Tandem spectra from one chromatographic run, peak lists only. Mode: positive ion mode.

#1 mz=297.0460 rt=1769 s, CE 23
mass;Height
297.0450;9999
211.1844;5019
161.9492;4865
59.8941;4394

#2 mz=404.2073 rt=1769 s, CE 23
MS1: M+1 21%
mass;Height
319.9161;9916
196.8369;9408
196.1427;9999
52.9521;9096

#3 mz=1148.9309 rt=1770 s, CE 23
mass;Height
724.1035;9999
612.6830;9223
176.0721;9477
170.9283;9101

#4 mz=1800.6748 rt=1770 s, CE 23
mass;Height
982.9139;9623
420.9143;7333
390.4655;9999
347.4682;7846
338.5789;8280
259.6102;7587
203.0010;7958
199.3676;7548
199.1458;7738

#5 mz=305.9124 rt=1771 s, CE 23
mass;Height
212.6682;7485
185.1037;8075
144.8727;8246
132.9795;7709
102.8244;8759
78.5378;8783
64.5972;8173
62.2542;7304
61.7098;8251
50.1522;9999

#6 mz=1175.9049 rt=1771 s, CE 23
mass;Height
1020.8670;8866
862.6154;7929
483.9126;7582
425.3696;9999

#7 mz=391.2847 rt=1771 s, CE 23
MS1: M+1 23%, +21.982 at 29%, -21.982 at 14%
mass;Height
335.6283;7426
266.6933;7406
188.2768;8744
141.5652;9281
98.5481;7572
95.7770;7572
76.2938;9999
74.7330;7524
50.2311;7450

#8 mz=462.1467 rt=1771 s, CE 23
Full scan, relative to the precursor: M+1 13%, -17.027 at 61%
mass;Height
407.0340;9999
314.7774;8197
285.8260;9467
184.1981;7978

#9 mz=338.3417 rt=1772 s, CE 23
mass;Height
338.3419;9999
263.9602;2619
240.2019;2397
225.2606;2439
187.9083;2546
91.0860;3034
91.0399;2458
82.0313;2411

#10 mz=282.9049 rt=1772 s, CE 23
mass;Height
170.0247;8852
118.9234;9486
102.0703;9999
63.9086;7895
59.9067;8842
58.0203;9535

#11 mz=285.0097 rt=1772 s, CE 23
mass;Height
278.8073;8816
258.2448;9378
231.9965;8538
208.1913;9229
89.0333;9999

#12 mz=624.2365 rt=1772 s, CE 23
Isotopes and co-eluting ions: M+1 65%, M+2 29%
mass;Height
513.7631;9667
133.0991;6786
105.0906;7885
88.9782;9999

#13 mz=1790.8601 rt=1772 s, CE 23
mass;Height
587.7233;9975
516.1437;9574
461.9634;9662
390.7665;9999
315.9073;8959

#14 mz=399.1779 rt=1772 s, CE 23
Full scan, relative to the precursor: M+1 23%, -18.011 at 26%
mass;Height
399.1777;9999
310.3711;235
278.9762;230
172.1679;207
51.9614;214

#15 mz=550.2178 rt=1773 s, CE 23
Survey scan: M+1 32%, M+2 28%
mass;Height
527.8822;8900
513.4272;8349
445.2502;7895
244.9438;7353
238.0424;8163
156.1570;9999
124.0049;7817

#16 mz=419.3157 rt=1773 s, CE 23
mass;Height
172.0945;9999
92.9365;9086
70.0836;7948
68.9525;7197
58.9239;8168
56.9290;7895

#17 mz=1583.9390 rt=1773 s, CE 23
mass;Height
1506.4739;8193
505.0305;8090
436.2939;8354
418.4983;7865
310.4377;8110
232.7557;7724
159.0145;9999

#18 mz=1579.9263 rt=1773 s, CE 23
mass;Height
1112.1960;8105
985.3104;7402
948.1329;9999
930.8563;7553
578.1917;6938
342.9335;8363
305.1533;6664
286.2587;7719
253.0695;6357
190.8307;7016

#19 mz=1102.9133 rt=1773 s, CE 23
mass;Height
715.0317;8754
463.5587;8373
416.9715;8456
335.7072;9999
324.2439;8969
216.7761;8324
173.8916;8832

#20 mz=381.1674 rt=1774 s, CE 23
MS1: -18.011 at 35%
mass;Height
381.1679;9999
351.7032;745
304.6889;748
280.1597;773
211.0033;773
62.0298;798
57.0421;680

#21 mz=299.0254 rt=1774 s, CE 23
mass;Height
256.9485;8874
203.0975;9882
188.1183;8640
106.8732;8743
66.9133;9999

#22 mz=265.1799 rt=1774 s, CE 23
mass;Height
265.1799;9999
233.2554;3027
169.2118;2983
66.9058;2866
50.9526;2724

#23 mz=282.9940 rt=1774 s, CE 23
mass;Height
278.0435;9155
165.1961;8584
135.8268;7952
131.8448;8918
128.8658;9598
127.8395;8687
122.0130;9999
121.0634;8906

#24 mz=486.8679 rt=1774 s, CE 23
mass;Height
409.8944;9999
217.9945;8627
76.0491;9628
60.9949;8134

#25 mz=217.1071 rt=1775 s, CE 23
mass;Height
217.1067;9999
81.0677;2499

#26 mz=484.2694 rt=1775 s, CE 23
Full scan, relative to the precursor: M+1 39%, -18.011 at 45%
mass;Height
413.9051;9252
333.0140;9677
264.3138;9887
231.1396;9999
159.9563;9208
110.9873;6928
104.0053;9472

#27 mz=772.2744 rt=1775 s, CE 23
mass;Height
241.5712;9032
208.5024;9662
201.9890;8705
139.7375;9398
127.9175;9999
95.6258;9174
83.9031;8442

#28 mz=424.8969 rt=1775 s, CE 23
mass;Height
395.7260;7428
336.3987;7462
235.2508;7366
227.9195;7746
131.1465;7179
109.9706;7457
60.9456;9999

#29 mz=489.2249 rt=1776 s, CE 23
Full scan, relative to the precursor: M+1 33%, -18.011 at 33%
mass;Height
489.2259;9999
418.9972;1444
323.0857;832
292.7328;871
182.8414;818
58.0074;951

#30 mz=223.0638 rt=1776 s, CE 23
mass;Height
223.0637;9999
211.4763;1937
201.0720;1736
143.3954;2018
122.3953;2062
108.7794;1573
103.2078;1743
79.3295;1913
73.3106;2042
61.1091;1905
53.4407;2041

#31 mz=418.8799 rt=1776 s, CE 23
mass;Height
350.8929;8861
295.2302;9999
291.2468;8554
175.8803;8813

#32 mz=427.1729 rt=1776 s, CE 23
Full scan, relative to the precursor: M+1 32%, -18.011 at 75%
mass;Height
427.1730;9999
326.5435;2333
297.6615;1860
164.2694;2195
149.7044;2068
103.1645;1896
103.1352;1968
97.6790;1985
61.2499;2115
55.1278;1755

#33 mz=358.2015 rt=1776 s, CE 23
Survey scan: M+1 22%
mass;Height
224.2316;9891
208.8384;9539
131.1234;9999
120.1637;9505

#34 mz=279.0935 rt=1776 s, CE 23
mass;Height
279.0937;9999
163.9643;1988
124.0931;1714
66.9029;1830

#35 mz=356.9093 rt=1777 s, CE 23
mass;Height
287.0068;9999
285.0099;5389
212.0513;4632
105.9434;5122
99.1380;5503
73.0469;5571

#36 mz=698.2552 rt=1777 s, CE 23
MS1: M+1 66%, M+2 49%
mass;Height
369.1224;9999
295.1032;9584
239.0962;9784
90.9770;4917
78.8829;5805

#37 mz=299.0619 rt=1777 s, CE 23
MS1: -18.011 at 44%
mass;Height
210.2617;9999
155.8659;8692
60.0897;8139

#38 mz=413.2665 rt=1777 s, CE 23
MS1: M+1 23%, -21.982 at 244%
mass;Height
413.2664;9999
287.0957;1163
277.2518;1239
277.1488;1257
168.8174;1207
67.0965;1055
51.9911;1236

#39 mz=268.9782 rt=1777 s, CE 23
mass;Height
165.5430;9999
149.6187;7748
130.3330;8271
109.6917;7406
94.2899;7616
72.8149;7636
61.5055;7934

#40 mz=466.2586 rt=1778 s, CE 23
mass;Height
400.7031;8803
242.8266;7748
237.0264;9999
109.1329;8359
73.8795;9491
58.9704;8588
54.0370;9408

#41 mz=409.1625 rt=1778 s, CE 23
mass;Height
409.1628;9999
389.1036;2646
352.6591;2510
292.8205;2737
82.0349;2182

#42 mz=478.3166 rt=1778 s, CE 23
mass;Height
378.2672;8622
205.0834;9550
187.0797;9999
150.1935;9789

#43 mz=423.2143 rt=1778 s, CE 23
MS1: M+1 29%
mass;Height
423.2146;9999
393.9827;879
231.8737;897
164.8178;989
157.8257;742
157.7998;810
135.0746;1136
128.0765;1037

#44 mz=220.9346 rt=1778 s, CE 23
mass;Height
146.1061;2449
133.0365;2497
129.8863;2882
90.9768;9999
86.0707;2836
77.0959;2612
70.9188;2364

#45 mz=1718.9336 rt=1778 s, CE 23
mass;Height
905.2151;8129
656.6041;7402
604.5531;7690
498.3267;9999
405.4933;8129

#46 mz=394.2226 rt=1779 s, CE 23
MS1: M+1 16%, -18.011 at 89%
mass;Height
248.1720;8485
70.0957;7686
61.8862;9999
56.0522;7174
55.9532;9524

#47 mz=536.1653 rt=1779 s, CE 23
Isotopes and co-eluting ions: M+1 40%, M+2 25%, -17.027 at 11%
mass;Height
503.1086;3027
415.0362;4846
359.0287;1847
332.3093;1629
302.3251;1487
299.0617;9999
281.0520;2185
250.2460;1493
230.8769;1783

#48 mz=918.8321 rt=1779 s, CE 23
mass;Height
756.8617;9843
680.5304;8681
637.5516;9999
572.1638;8695
429.2329;9047
364.8452;8686
199.8395;8525
123.1205;8988

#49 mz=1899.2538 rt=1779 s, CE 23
mass;Height
1324.4204;9169
1124.0603;9999
1108.5013;8852
992.9358;8402
537.9647;7870
354.9511;8144
278.9668;7612
186.7694;8915

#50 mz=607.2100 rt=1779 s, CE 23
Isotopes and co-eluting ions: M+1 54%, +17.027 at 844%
mass;Height
421.1789;7934
350.8597;9999
197.3853;8578
117.7607;7592
82.4429;7685
75.0147;8061

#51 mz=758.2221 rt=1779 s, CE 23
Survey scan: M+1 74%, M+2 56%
mass;Height
758.2228;692
656.2773;500
541.9779;527
521.2817;512
503.1069;5903
475.0059;490
429.0887;7363
415.0369;4682
359.0287;4235
355.0699;4318
341.0167;712
299.0616;9999
281.0511;3523
240.7505;554
239.0954;1930
225.0430;1006
221.0847;1313
167.0552;878
149.0448;993

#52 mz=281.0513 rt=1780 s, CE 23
mass;Height
281.0509;9999
165.0779;5439
127.9561;5707
105.0792;5981

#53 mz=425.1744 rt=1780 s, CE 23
mass;Height
425.1749;9999
418.2537;5375
308.1290;4445
307.0152;4399
269.2956;4035
218.1179;4506
136.8669;5195

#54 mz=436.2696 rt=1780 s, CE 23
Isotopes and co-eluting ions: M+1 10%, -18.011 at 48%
mass;Height
417.6884;8734
340.7884;9999
142.9796;8002
52.0771;7821

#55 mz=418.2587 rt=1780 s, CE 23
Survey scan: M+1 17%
mass;Height
327.8625;9999
323.0615;9594
259.1613;9018
119.8892;9272

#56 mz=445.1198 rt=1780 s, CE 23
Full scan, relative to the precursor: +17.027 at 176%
mass;Height
395.1141;5839
359.0280;9999
333.7725;6484
275.7113;5668
153.9511;5468
55.0374;5864

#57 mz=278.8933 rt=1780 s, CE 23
mass;Height
238.8993;8904
205.2090;9999
88.0581;7795
50.0544;9119

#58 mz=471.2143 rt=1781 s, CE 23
mass;Height
471.2130;9999
386.2200;2458
354.1133;2138
155.8089;2240
88.8876;2202

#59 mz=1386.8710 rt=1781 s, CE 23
mass;Height
1002.3404;9999
549.8121;7758
416.9783;7724
384.7125;6904
306.1190;7079
289.2222;6962
261.9111;7128
248.9024;7358
147.9557;6869

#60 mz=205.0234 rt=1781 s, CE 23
mass;Height
205.0231;9999
88.9783;1611
56.0532;826

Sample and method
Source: Homo sapiens
Acquired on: Thermo Orbitrap Exploris 240
Study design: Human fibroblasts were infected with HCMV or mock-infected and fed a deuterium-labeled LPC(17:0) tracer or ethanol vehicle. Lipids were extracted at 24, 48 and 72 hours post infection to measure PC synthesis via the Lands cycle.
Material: cultured fibroblast cells
Time: 72 hours post infection
Treatment: mock infection
Strain: HFF-hTERT fibroblasts
Sample: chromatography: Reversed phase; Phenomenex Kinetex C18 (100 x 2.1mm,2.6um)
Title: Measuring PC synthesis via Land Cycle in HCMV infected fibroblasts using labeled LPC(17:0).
